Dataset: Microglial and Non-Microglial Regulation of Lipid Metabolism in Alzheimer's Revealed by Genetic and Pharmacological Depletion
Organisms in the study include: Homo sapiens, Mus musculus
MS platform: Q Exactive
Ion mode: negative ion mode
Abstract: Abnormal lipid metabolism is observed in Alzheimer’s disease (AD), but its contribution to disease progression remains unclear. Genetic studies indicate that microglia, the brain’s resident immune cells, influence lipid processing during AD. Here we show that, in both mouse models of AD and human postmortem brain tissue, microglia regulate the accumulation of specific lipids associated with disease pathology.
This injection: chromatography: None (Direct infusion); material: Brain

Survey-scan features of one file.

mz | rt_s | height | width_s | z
718.463 | 55 | 7.2e4 | 11 | 1
811.542 | 56 | 9.0e4 | 12 | -
724.429 | 57 | 8.1e4 | 13 | -
621.353 | 61 | 3.0e5 | 7 | -
611.093 | 61 | 1.6e5 | 7 | 1
552.270 | 61 | 8.0e4 | 5 | -
880.606 | 61 | 7.6e4 | 3 | -
649.384 | 61 | 6.3e4 | 6 | -
746.408 | 62 | 6.2e4 | 9 | -
713.270 | 63 | 9.6e4 | 7 | 1
635.405 | 63 | 7.8e4 | 6 | -
932.491 | 63 | 6.7e4 | 5 | -
888.502 | 63 | 6.7e4 | 6 | -
863.562 | 65 | 2.1e5 | 3 | -
566.439 | 65 | 9.2e4 | 6 | -
849.570 | 65 | 7.1e4 | 12 | -
778.510 | 66 | 6.1e6 | 12 | 1
888.619 | 66 | 5.3e6 | 3 | 1
906.629 | 66 | 1.3e6 | 11 | 1
806.542 | 66 | 1.2e6 | 3 | -
878.598 | 66 | 1.1e6 | 12 | 1
904.614 | 66 | 8.1e5 | 3 | 1
862.604 | 66 | 7.6e5 | 11 | 1
886.603 | 66 | 4.3e5 | 2 | -
822.538 | 66 | 2.8e5 | 11 | 1
892.613 | 66 | 2.4e5 | 2 | 1
834.569 | 66 | 1.3e5 | 3 | -
877.585 | 66 | 1.1e5 | 5 | -
902.634 | 66 | 1.1e5 | 14 | -
545.317 | 66 | 8.6e4 | 2 | -
902.599 | 66 | 7.7e4 | 18 | -
851.570 | 66 | 6.9e4 | 26 | -
916.649 | 66 | 6.6e4 | 5 | -
506.322 | 66 | 6.6e4 | 13 | -
718.529 | 66 | 6.5e4 | 8 | -
695.259 | 66 | 6.3e4 | 4 | -
851.522 | 66 | 8.6e4 | 5 | -
702.468 | 66 | 8.5e4 | 7 | -
920.609 | 66 | 5.9e4 | 4 | -
751.544 | 68 | 7.3e5 | 10 | 1
